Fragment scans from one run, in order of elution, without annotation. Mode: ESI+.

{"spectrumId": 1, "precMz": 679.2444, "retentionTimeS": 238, "mz_array": [179.1167,196.9165,313.1089,320.1094,337.1012,338.1104,365.0734,365.1378,366.1429,367.1421,383.8464,398.1088,558.1140,610.0281], "intensity_array": [44,34,40,29,601,90,39,999,267,100,35,34,46,41]}

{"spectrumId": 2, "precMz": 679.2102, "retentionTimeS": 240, "mz_array": [150.9998,201.1227,337.1035,338.1081,339.1147,365.1372,365.2015,366.1380,387.0026,421.9282,459.1160,530.0677,583.0624,616.0004], "intensity_array": [25,28,497,165,66,999,26,392,33,36,26,25,27,25]}

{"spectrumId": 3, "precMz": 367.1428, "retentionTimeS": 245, "mz_array": [145.0224,164.0748,199.1373,232.0245,288.8787,297.0623,307.1436,324.3268,334.9912,365.0732,365.1384,365.1841,365.3614,367.1435], "intensity_array": [29,28,23,17,23,31,26,34,18,21,999,51,20,112]}

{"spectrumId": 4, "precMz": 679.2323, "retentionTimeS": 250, "mz_array": [328.9021,337.0498,337.1053,338.1066,365.1365,365.2364,366.1414,367.1414,397.1685,403.0583,408.9834,473.6652,503.9875,617.3719], "intensity_array": [17,21,463,112,999,30,192,39,14,16,16,17,16,18]}

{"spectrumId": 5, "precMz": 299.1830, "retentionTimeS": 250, "mz_array": [135.1107,149.0085,151.0086,196.1479,231.0211,234.0614,239.1547,253.1838,261.0673,277.0033,278.9961,299.1840], "intensity_array": [49,51,54,41,78,41,46,73,58,44,41,999]}

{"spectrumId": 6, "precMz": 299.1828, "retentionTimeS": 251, "mz_array": [130.9993,173.8609,207.0180,227.1410,235.0948,238.0206,245.8470,253.1705,267.9949,284.2932,290.1160,297.2462,299.1844], "intensity_array": [35,32,34,40,46,32,45,51,26,34,57,25,999]}

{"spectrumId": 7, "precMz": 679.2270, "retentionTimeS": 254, "mz_array": [105.0310,335.1556,337.0356,337.0644,337.1060,338.1114,365.1365,366.1419,368.7753,369.2913,420.3502,481.4600,576.0110,636.0651], "intensity_array": [23,23,32,35,476,89,999,255,23,24,26,24,27,27]}

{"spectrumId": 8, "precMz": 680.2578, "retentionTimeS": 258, "mz_array": [337.1036,338.1061,340.2217,342.1272,365.1395,365.3467,366.1433,367.1496,398.0659,468.1553,477.8644,496.0388,538.7607,583.1191], "intensity_array": [507,131,31,32,999,31,314,49,28,31,31,45,31,31]}

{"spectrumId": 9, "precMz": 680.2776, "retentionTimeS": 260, "mz_array": [218.1244,234.0800,243.1410,337.1055,338.1109,363.3889,365.1352,365.6997,366.1367,367.1353,367.3296,468.6504,559.8724,586.0575], "intensity_array": [25,27,19,613,150,21,999,23,135,39,20,25,23,28]}

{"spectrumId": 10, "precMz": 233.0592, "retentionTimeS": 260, "mz_array": [146.9696,193.9511,197.0078,209.0618,209.9526], "intensity_array": [458,562,999,458,645]}

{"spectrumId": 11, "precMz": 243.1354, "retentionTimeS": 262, "mz_array": [105.0286,160.9848,169.0187,170.0969,176.9807,185.1128,243.1350], "intensity_array": [71,63,73,46,56,40,999]}

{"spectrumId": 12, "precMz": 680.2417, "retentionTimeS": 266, "mz_array": [278.9819,337.1054,338.1131,361.9417,365.1378,366.1382,367.1423,368.1421,369.2788,551.9780,566.9019,575.4136,666.0927,677.0741], "intensity_array": [18,533,116,25,999,133,41,32,18,24,25,18,24,24]}

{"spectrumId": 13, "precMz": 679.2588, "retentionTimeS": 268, "mz_array": [133.0828,291.1957,337.1028,338.1071,358.0982,360.0733,365.1373,365.1897,366.1412,367.1439,392.0155,586.9922,665.0666,675.4656], "intensity_array": [35,24,607,109,24,23,999,24,404,83,23,32,24,45]}

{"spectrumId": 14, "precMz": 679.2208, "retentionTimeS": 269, "mz_array": [124.0731,278.1128,316.0278,337.1057,338.1026,365.1361,366.1368,367.1389,368.0775,515.1447,520.0474,541.2108,584.0827,675.4788], "intensity_array": [30,32,30,675,122,999,201,48,27,38,26,33,30,30]}

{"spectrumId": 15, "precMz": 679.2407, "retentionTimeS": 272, "mz_array": [197.9672,244.1002,301.9892,337.1043,337.7656,338.1028,339.1087,365.1370,366.1386,367.1270,401.0495,408.9856,492.0155,610.0211], "intensity_array": [28,33,30,616,33,151,34,999,260,48,34,28,29,31]}

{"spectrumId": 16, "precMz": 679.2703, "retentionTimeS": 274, "mz_array": [235.0642,328.0164,335.0659,337.1051,338.1075,365.1371,366.1417,367.1606,423.0222,515.0971,560.5195,618.2321,676.3485,677.4568], "intensity_array": [19,25,27,440,95,999,185,35,19,18,17,18,20,18]}

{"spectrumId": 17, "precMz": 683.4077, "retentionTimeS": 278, "mz_array": [99.0376,235.1477,337.1028,338.1087,339.1086,365.1348,366.1386,367.1424,533.8698,606.1075,619.0892,681.0840,681.5910,683.4117], "intensity_array": [87,87,459,363,192,881,999,214,90,81,84,74,124,96]}

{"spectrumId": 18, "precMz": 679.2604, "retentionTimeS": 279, "mz_array": [131.0016,233.0732,337.1068,338.1123,339.1122,365.1376,366.1357,367.1429,368.1428,371.0793,392.9448,509.0138,631.8958,668.6756], "intensity_array": [28,28,642,145,43,999,215,81,34,30,39,30,31,31]}

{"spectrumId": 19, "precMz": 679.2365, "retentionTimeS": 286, "mz_array": [336.9732,337.1039,337.1711,338.1075,365.1352,366.1406,367.1522,381.9130,515.0643,547.3154,620.5001,622.8990,629.8929,677.4818], "intensity_array": [14,453,21,84,999,261,37,15,20,15,16,15,17,26]}

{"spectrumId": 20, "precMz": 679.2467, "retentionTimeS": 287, "mz_array": [241.1123,243.1205,269.0135,337.1037,338.1139,363.2617,365.1364,366.1400,367.1418,367.1964,433.0542,468.3478,529.2408,529.8086], "intensity_array": [22,22,28,597,89,29,999,236,27,23,21,27,22,23]}

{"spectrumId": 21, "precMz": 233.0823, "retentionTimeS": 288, "mz_array": [185.9579,229.0871], "intensity_array": [999,999]}

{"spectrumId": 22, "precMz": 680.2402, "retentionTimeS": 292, "mz_array": [152.9992,234.8811,310.8457,337.1063,338.1111,339.1147,365.1354,366.1400,367.1430,371.1215,472.0398,475.0651,586.8790,678.7202], "intensity_array": [19,18,27,445,132,28,999,300,76,19,27,19,25,25]}

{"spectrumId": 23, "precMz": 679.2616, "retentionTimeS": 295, "mz_array": [161.1290,267.8360,268.8064,294.8639,337.1054,338.1068,339.1146,365.1369,366.1029,366.1405,367.1425,368.7287,533.4600,535.8113], "intensity_array": [18,22,16,20,551,87,38,999,23,173,49,20,21,17]}

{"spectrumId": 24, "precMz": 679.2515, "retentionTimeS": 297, "mz_array": [220.1445,309.9594,324.9726,337.0359,337.1056,338.1095,338.1507,339.1182,365.1368,366.1376,367.1505,469.7674,599.1669,637.2099], "intensity_array": [12,13,13,14,466,92,19,17,999,216,17,13,17,14]}

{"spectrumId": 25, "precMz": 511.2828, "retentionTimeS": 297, "mz_array": [142.9355,143.9297,160.9509,203.9087,258.0520,277.0798,321.2414,325.2917,337.1027,356.8391,473.0823,489.1895,492.2670,511.2865], "intensity_array": [999,57,74,61,91,74,67,54,159,88,54,54,74,128]}

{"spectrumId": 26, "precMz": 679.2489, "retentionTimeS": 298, "mz_array": [128.0309,233.0738,243.1023,248.9578,291.1769,337.1077,338.1040,365.1370,366.1424,367.1418,381.0159,517.3134,582.4731,676.7568], "intensity_array": [16,14,14,16,16,466,63,999,280,50,16,15,15,17]}

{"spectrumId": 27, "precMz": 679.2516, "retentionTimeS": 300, "mz_array": [166.0917,182.9693,286.8232,337.0643,337.1060,338.1059,365.1363,366.1383,367.1143,367.1510,525.3179,541.0081,677.4308,677.4756], "intensity_array": [22,20,25,44,469,144,999,118,22,48,16,18,30,36]}

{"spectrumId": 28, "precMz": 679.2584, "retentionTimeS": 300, "mz_array": [268.8173,337.1046,337.1677,338.1115,359.1643,363.0089,363.0439,365.1372,366.1388,366.1976,367.1418,369.3592,468.1985,653.5966], "intensity_array": [18,485,18,111,19,17,20,999,184,15,34,21,22,27]}

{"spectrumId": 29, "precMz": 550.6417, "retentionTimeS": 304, "mz_array": [142.9266,149.0618,209.0639,233.0844,239.0203,337.0998,338.1057,340.9360,472.8645,502.0026,511.2859,512.2867,530.8241,548.5198], "intensity_array": [294,329,282,411,400,682,999,364,329,282,600,306,282,388]}

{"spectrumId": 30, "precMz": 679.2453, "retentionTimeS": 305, "mz_array": [109.0209,149.0628,241.2073,301.9570,337.0354,337.1049,338.1069,365.1342,366.1401,366.6647,367.1334,368.1425,378.1332,407.8173], "intensity_array": [20,27,22,18,22,715,157,999,362,15,25,32,20,16]}

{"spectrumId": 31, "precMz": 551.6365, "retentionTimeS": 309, "mz_array": [142.9179,228.9673,290.9287,298.3502,307.1461,317.9830,330.0279,337.1061,339.1051,471.2491,548.6029], "intensity_array": [361,337,325,614,289,217,229,999,193,193,253]}

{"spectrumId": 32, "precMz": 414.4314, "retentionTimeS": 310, "mz_array": [130.0257,148.0574,163.1528,201.1513,247.1756,261.1372,272.8701,294.1260,352.3576,396.1504,396.4254,398.3448,412.3941,414.4294], "intensity_array": [70,67,139,70,72,52,49,72,119,104,666,55,52,999]}

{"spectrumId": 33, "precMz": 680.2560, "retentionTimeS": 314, "mz_array": [226.9623,337.1059,338.1030,339.1130,354.2901,359.2868,365.1361,366.1406,367.1394,583.0958,660.9814,677.0414,677.4544,677.5789], "intensity_array": [16,554,71,19,14,15,999,177,19,19,16,18,15,15]}

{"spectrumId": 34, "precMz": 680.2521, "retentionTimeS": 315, "mz_array": [184.0702,197.0167,206.1467,242.8656,271.0519,337.1042,338.1107,353.2925,365.0658,365.1357,365.6789,366.1389,367.1404,386.9867], "intensity_array": [15,18,21,20,17,581,128,15,42,999,18,232,40,19]}

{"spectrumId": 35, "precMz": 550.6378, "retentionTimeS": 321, "mz_array": [193.1232,233.0843,299.0657,300.3630,337.1088,338.1081,408.3516,427.3641,465.2489,508.1885,529.3711,548.0536,548.5250,550.6315], "intensity_array": [27,46,32,27,81,51,35,35,23,24,24,39,29,999]}

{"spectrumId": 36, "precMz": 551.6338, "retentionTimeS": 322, "mz_array": [209.0177,236.1370,299.3510,313.0619,314.0611,325.2734,337.1079,371.0923,511.2890,548.4922,549.0659,549.6194,549.8787,551.6337], "intensity_array": [48,50,63,56,52,50,121,93,74,93,54,59,80,999]}

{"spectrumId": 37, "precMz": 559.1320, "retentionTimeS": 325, "mz_array": [113.0982,225.0447,262.0709,264.2883,285.0061,299.0568,301.0667,301.8317,337.1109,342.8480,371.1080,374.0938,540.1926,559.1339], "intensity_array": [50,62,36,53,36,93,81,53,34,37,48,68,40,999]}

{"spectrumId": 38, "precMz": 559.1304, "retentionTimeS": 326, "mz_array": [210.0382,224.0640,225.0724,227.0399,228.2087,285.0139,301.0568,302.0605,357.0703,371.0996,373.1051,374.1067,375.0961,559.1307], "intensity_array": [14,27,18,33,13,12,17,14,24,14,22,14,12,999]}

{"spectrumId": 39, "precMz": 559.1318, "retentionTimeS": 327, "mz_array": [223.0714,226.0350,253.2486,285.0078,299.0614,301.0370,303.0566,337.1143,357.0681,358.0704,373.0619,494.0669,556.4747,559.1276], "intensity_array": [51,43,41,51,49,40,47,117,40,111,47,40,41,999]}

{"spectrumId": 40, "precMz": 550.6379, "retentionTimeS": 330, "mz_array": [223.0678,227.0247,298.3381,300.2946,303.1532,337.1162,338.0976,365.1568,371.0849,415.3303,519.2681,528.3218,532.3829,550.6307], "intensity_array": [29,20,26,38,16,123,26,25,20,28,22,23,34,999]}

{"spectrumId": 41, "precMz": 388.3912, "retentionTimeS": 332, "mz_array": [115.9608,131.9691,152.1398,181.0484,252.8725,280.0073,295.7802,296.3358,303.2367,323.2578,363.1935,386.2966,386.3335,386.4328], "intensity_array": [437,500,458,375,395,375,874,999,458,437,520,811,583,520]}

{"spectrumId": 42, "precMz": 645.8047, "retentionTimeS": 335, "mz_array": [87.0403,108.0815,121.0114,166.1244,195.0602,233.1806,234.8387,266.2582,300.2218,337.0111,337.1048,425.3202,643.5790,644.0188], "intensity_array": [48,108,71,58,57,103,71,62,48,48,999,51,145,112]}

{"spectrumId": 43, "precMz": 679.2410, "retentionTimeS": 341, "mz_array": [102.0560,245.2280,267.2404,337.1046,338.1078,339.0835,349.2575,353.2809,365.1378,366.0847,366.1369,367.1407,368.1449,438.7844], "intensity_array": [14,15,15,492,120,16,20,24,999,14,270,35,13,14]}

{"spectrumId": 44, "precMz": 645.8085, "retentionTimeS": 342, "mz_array": [108.0816,115.0717,117.0887,137.1012,146.1120,166.1264,175.1274,233.1739,234.1825,291.2123,337.1052,338.1121,579.0518,643.5839], "intensity_array": [254,141,207,51,35,73,151,102,35,83,999,41,47,62]}

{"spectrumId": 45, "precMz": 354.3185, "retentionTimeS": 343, "mz_array": [111.0559,113.0751,131.0880,148.0869,188.9044,218.8718,257.2263,295.2932,313.2914,314.2996,331.3055,332.3135,350.3131,352.1272], "intensity_array": [71,108,71,68,108,77,80,68,410,142,999,185,154,80]}

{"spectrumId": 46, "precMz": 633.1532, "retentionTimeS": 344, "mz_array": [79.0615,115.0756,117.0879,251.1847,310.1801,337.1064,357.0658,373.0945,445.1143,447.1209,474.2989,475.6609,631.4982,633.1531], "intensity_array": [38,38,76,44,40,86,53,39,51,63,46,52,67,999]}

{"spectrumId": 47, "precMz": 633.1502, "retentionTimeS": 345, "mz_array": [117.0892,166.1311,223.0615,224.0607,225.0591,355.0635,356.0701,357.0705,371.0964,372.1035,373.0981,374.0942,447.1165,633.1505], "intensity_array": [41,40,40,35,41,43,60,60,41,39,111,45,33,999]}

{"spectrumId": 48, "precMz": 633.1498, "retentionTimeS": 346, "mz_array": [108.0826,117.0888,175.1320,195.1052,224.1766,225.0604,337.1099,358.0605,359.0716,372.0950,373.1039,539.0591,607.4172,633.1489], "intensity_array": [69,60,56,34,33,40,40,32,33,64,62,30,36,999]}

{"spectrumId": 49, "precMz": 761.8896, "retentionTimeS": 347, "mz_array": [101.0941,108.0807,115.0718,117.0884,146.1139,166.1274,175.1328,204.1532,233.1750,270.2374,291.2217,445.2271,483.3553,759.5168], "intensity_array": [371,333,361,999,208,347,385,187,385,135,173,215,212,173]}

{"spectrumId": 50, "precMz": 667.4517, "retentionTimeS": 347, "mz_array": [108.0812,115.0720,118.0942,139.0924,175.1362,244.1643,253.2129,311.2903,337.0971,389.2699,391.3087,469.3217,525.3528,667.4532], "intensity_array": [104,97,136,113,185,97,97,104,250,117,130,107,117,999]}

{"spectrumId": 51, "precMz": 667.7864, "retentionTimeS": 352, "mz_array": [117.0885,166.1229,175.1307,186.1236,248.1141,311.2936,421.9590,425.3187,465.7133,628.8590,643.5744,665.4559,666.1062,667.7836], "intensity_array": [138,121,152,190,121,149,131,111,111,117,107,114,190,999]}

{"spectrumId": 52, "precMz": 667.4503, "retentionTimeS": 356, "mz_array": [87.0452,115.0708,146.0832,166.1293,175.1355,243.1889,291.2179,337.1078,365.1377,380.2535,467.8179,505.3258,554.3669,667.4563], "intensity_array": [180,133,120,130,273,117,163,203,140,133,130,120,133,999]}

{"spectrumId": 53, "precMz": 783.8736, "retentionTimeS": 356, "mz_array": [81.0644,184.0759,231.1655,337.1058,357.2536,387.2670,563.3872,669.4578,765.5756,778.4384,781.1719,781.6537,781.9313,783.8717], "intensity_array": [75,77,83,119,69,75,96,77,69,79,102,69,106,999]}

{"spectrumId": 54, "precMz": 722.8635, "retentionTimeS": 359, "mz_array": [101.0941,108.0824,115.0727,117.0881,137.1014,159.1389,175.1329,195.1482,233.1706,291.2279,337.1088,365.1423,465.3454,483.3363], "intensity_array": [88,251,82,999,100,78,138,90,122,84,146,124,96,96]}

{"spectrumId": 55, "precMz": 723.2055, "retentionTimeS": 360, "mz_array": [83.0783,99.0770,108.0853,115.0735,117.0880,166.1254,175.1316,204.1490,205.1562,233.1745,291.2035,634.6678,658.4810,721.5712], "intensity_array": [154,179,293,398,999,404,382,274,173,444,123,126,130,117]}

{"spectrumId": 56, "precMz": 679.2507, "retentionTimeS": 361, "mz_array": [117.0833,137.1030,175.1297,243.1020,303.1836,337.1065,338.1051,339.1120,347.9153,365.1367,366.1393,367.1453,631.6700,660.6672], "intensity_array": [13,14,14,12,13,505,111,12,14,999,269,42,12,15]}

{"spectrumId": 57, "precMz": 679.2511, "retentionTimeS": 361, "mz_array": [186.1229,227.8099,251.1709,337.1047,338.1131,364.0882,365.1362,366.0969,366.1383,367.1421,400.2695,525.8553,675.5745,677.4610], "intensity_array": [18,11,11,383,48,12,999,19,308,33,12,18,13,13]}

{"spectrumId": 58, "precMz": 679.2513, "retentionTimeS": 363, "mz_array": [215.1400,215.1693,337.1034,338.1110,365.1358,366.1404,367.1429,408.7978,438.2967,457.2278,486.2959,575.9216,677.4493,677.5298], "intensity_array": [11,12,395,82,999,202,38,16,12,12,12,12,13,11]}

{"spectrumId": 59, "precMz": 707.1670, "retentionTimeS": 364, "mz_array": [223.0631,337.1105,356.0694,358.0738,365.1351,366.1397,371.1140,372.1038,430.0920,431.0793,446.1197,447.1208,705.5988,707.1719], "intensity_array": [42,65,50,42,999,288,66,57,56,42,51,59,73,619]}

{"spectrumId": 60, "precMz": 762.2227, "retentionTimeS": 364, "mz_array": [99.0760,108.0823,115.0729,117.0880,137.1054,157.1190,175.1318,195.1491,204.1543,233.1800,234.1817,262.2050,291.2140,309.2289], "intensity_array": [122,129,329,999,236,133,710,145,116,538,194,114,238,160]}

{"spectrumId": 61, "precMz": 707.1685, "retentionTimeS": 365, "mz_array": [117.0875,223.0632,298.0875,299.0600,356.0704,357.0725,359.0433,361.0300,365.1359,366.1375,372.1011,373.0987,447.1264,707.1676], "intensity_array": [71,53,59,53,78,100,58,70,999,297,58,78,65,993]}

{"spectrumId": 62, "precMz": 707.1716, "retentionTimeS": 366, "mz_array": [117.0887,225.0410,233.1112,244.1706,289.1991,337.1002,353.2037,357.0599,365.1351,366.1436,371.1036,373.0973,390.2035,705.6057], "intensity_array": [33,32,24,27,25,35,34,27,999,88,79,40,26,109]}

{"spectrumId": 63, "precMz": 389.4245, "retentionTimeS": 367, "mz_array": [85.0971,91.0511,149.0417,296.3312,297.3343], "intensity_array": [44,216,56,999,144]}

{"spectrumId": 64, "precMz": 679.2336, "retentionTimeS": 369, "mz_array": [173.1214,247.8322,337.1057,338.1078,339.1147,365.1364,366.1405,367.1404,409.2696,467.3148,640.4292,660.6801,662.6432,677.4512], "intensity_array": [16,14,579,120,19,999,279,45,18,14,20,14,15,25]}

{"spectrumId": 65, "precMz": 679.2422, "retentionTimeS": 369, "mz_array": [117.0874,157.1004,210.9023,216.1739,337.1053,338.1085,340.1133,365.1366,366.1396,367.1407,409.2659,496.8345,677.1180], "intensity_array": [12,13,12,10,442,70,12,999,262,33,15,21,23]}

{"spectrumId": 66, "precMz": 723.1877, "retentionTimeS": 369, "mz_array": [99.0764,108.0827,115.0720,117.0870,118.0897,137.1050,159.1377,166.1253,175.1348,224.1743,233.1768,408.3012,425.3222,483.3454], "intensity_array": [381,278,225,999,281,373,223,309,701,175,604,147,147,228]}

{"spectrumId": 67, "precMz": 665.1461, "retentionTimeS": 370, "mz_array": [87.0398,108.0817,115.0719,117.0878,166.1286,175.1343,195.1432,233.1738,234.1764,337.1051,381.2350,551.3293,663.4356,663.5113], "intensity_array": [153,789,296,703,379,999,146,519,150,175,140,178,245,175]}

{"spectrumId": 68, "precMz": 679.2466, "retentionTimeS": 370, "mz_array": [117.0854,175.1299,248.1706,267.1773,337.1065,338.1077,365.1355,366.1414,367.1430,409.2643,505.3410,676.7927,677.1071,677.4347], "intensity_array": [15,21,17,23,393,82,999,301,57,17,22,45,18,19]}

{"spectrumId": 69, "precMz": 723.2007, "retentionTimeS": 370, "mz_array": [87.0392,99.0752,108.0831,115.0726,117.0880,137.1039,157.1261,166.1258,175.1311,224.1671,233.1751,291.2116,349.2580,663.4595], "intensity_array": [243,198,254,127,999,268,170,500,601,168,316,241,257,132]}

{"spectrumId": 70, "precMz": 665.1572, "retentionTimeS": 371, "mz_array": [99.0751,108.0836,115.0728,117.0886,137.1062,157.1230,166.1249,175.1323,195.1476,204.1537,233.1758,337.1083,425.3148,495.2676], "intensity_array": [269,564,207,999,216,399,266,561,174,325,683,180,192,204]}

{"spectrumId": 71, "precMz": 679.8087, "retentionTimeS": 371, "mz_array": [175.1326,186.1296,215.1538,267.1889,337.1042,338.1093,339.1033,365.1360,366.1396,367.1347,380.2423,447.2946,466.8036,621.4194], "intensity_array": [16,18,15,15,479,81,16,999,286,29,15,18,17,16]}

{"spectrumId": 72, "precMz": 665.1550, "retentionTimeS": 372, "mz_array": [99.0767,101.0943,108.0832,115.0716,117.0886,137.0991,157.1191,166.1295,175.1305,195.1506,233.1736,663.4016,663.4600,663.6475], "intensity_array": [216,429,918,335,867,266,332,313,999,298,589,182,354,169]}

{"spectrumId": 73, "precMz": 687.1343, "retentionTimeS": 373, "mz_array": [117.0895,150.1339,175.1313,186.1240,224.1734,233.1699,337.1044,409.2648,496.8492,660.2142,666.6085,666.6390,684.6483,687.1384], "intensity_array": [261,96,263,165,145,153,252,96,110,104,113,168,174,999]}

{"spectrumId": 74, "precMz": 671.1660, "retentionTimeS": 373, "mz_array": [87.0361,99.0767,101.0935,108.0835,117.0879,137.1040,157.1202,166.1270,175.1324,186.1237,195.8028,215.1492,244.1658,264.1851], "intensity_array": [227,247,307,999,451,381,525,359,708,323,253,522,243,224]}

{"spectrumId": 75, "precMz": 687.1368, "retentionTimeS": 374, "mz_array": [108.0820,117.0906,156.0927,337.1027,339.1112,365.1391,395.9313,464.2307,612.5967,648.6248,666.6329,684.6578,685.4998,687.1355], "intensity_array": [169,199,113,156,166,123,106,106,123,110,236,246,106,999]}

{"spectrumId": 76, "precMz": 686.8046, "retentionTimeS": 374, "mz_array": [99.0770,117.0851,137.1051,157.1171,264.1843,282.2868,283.2652,337.1013,365.1360,438.7738,438.8026,475.2814,684.6472,686.8003], "intensity_array": [178,119,151,116,145,133,187,287,116,121,121,116,382,999]}

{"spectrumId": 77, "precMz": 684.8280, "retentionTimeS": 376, "mz_array": [117.0872,175.1304,227.2023,282.2786,302.7238,337.1083,339.1126,365.1389,366.1393,367.1371,466.7904,666.6498,681.0963,681.5889], "intensity_array": [581,941,360,369,287,450,360,434,999,581,287,336,279,319]}

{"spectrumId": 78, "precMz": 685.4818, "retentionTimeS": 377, "mz_array": [137.1142,157.1179,175.1326,206.1413,254.1714,267.1742,325.9106,331.7377,337.1037,366.1358,438.7913,482.3376,666.6508,667.6832], "intensity_array": [260,330,999,291,315,330,299,275,724,315,496,283,283,283]}

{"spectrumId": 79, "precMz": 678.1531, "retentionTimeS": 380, "mz_array": [157.1003,175.1346,337.1058,338.1100,339.1130,365.1369,366.1422,367.1495,409.2703,438.2878,447.2962,496.3339,525.3561,663.4549], "intensity_array": [22,29,494,55,22,999,142,20,36,24,25,20,19,31]}

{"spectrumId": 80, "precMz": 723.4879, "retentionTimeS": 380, "mz_array": [175.1336,233.1743,439.2047,495.2626,496.2704,551.3272,552.3305,607.3904,608.3951,663.4530,664.4568,665.4641,685.4357,686.4363], "intensity_array": [114,105,92,164,62,254,101,438,146,999,469,92,253,141]}

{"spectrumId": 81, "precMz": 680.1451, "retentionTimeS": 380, "mz_array": [108.0835,247.8323,267.1708,337.1045,338.1067,365.0918,365.1364,366.1371,367.1462,409.2607,467.3165,554.3707,663.4633,664.4413], "intensity_array": [39,28,29,484,103,32,999,226,38,28,28,29,41,26]}

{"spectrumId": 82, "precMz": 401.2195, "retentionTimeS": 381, "mz_array": [117.9580,163.0539,163.0732,309.9537,337.0021,347.9890,349.2545,352.6773,353.1797,353.6691,357.9948,367.9984,378.0083,399.3079], "intensity_array": [144,123,271,102,160,120,126,999,180,160,171,180,160,668]}

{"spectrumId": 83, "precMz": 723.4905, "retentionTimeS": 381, "mz_array": [117.0861,175.1325,439.2043,495.2663,496.2668,551.3299,552.3322,607.3897,608.3932,663.4538,664.4581,665.4639,685.4363,686.4391], "intensity_array": [78,46,139,221,92,297,131,397,216,999,423,95,277,86]}

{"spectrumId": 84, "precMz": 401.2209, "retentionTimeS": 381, "mz_array": [161.0302,163.0698,175.0199,339.9880,352.6802,353.1801,353.6777,354.1612,361.1749,369.2115,373.1937,378.7074,387.0133,399.3054], "intensity_array": [96,128,90,103,999,131,318,212,93,115,96,93,246,517]}

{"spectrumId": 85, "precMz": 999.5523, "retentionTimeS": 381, "mz_array": [87.0401,99.0764,117.0874,137.1020,175.1304,204.1550,231.1545,233.1727,262.1967,337.1063,338.1096,339.1075,685.4381,686.4280], "intensity_array": [36,52,71,39,131,43,44,65,52,999,289,52,155,66]}

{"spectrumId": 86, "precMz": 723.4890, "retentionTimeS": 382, "mz_array": [108.0820,175.1325,439.2018,495.2665,496.2686,551.3310,552.3300,607.3907,608.3937,663.4544,664.4573,665.4589,685.4346,686.4407], "intensity_array": [34,38,81,234,57,296,103,357,159,999,404,80,204,68]}

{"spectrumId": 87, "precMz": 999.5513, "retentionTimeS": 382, "mz_array": [117.0867,137.1045,166.1274,175.1329,233.1767,262.1925,291.2158,337.1054,338.1111,339.1117,367.2727,685.4341,686.4474,687.4549], "intensity_array": [47,42,25,51,65,26,42,999,208,40,30,165,91,28]}

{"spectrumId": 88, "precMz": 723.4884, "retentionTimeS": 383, "mz_array": [175.1325,439.2039,495.2672,496.2689,551.3308,552.3327,607.3909,608.3932,609.3989,663.4528,664.4556,665.4623,685.4349,686.4385], "intensity_array": [39,74,174,62,228,86,325,134,39,999,445,95,197,53]}

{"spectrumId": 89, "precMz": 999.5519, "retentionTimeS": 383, "mz_array": [101.0935,108.0801,117.0874,157.1163,166.1278,175.1309,233.1799,262.1981,291.2150,337.1058,338.1080,339.1087,685.4335,686.4396], "intensity_array": [22,37,63,21,23,41,21,47,42,999,108,35,142,44]}

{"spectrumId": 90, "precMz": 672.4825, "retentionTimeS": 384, "mz_array": [81.0262,99.0734,108.0809,117.0886,137.1043,157.1224,166.1259,175.1305,186.1248,215.1479,233.1769,273.1892,447.2926,505.3420], "intensity_array": [282,270,565,999,682,230,934,447,354,372,413,320,245,254]}

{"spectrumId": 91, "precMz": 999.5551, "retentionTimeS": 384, "mz_array": [101.0948,117.0894,157.1217,175.1307,195.1481,233.1763,262.1946,291.2192,337.1053,338.1093,339.1104,685.4310,686.4363,687.4445], "intensity_array": [27,90,34,40,26,47,24,28,999,195,48,235,79,22]}

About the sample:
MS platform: maXis
Run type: blank
Study: DrugMetabolism
Accession: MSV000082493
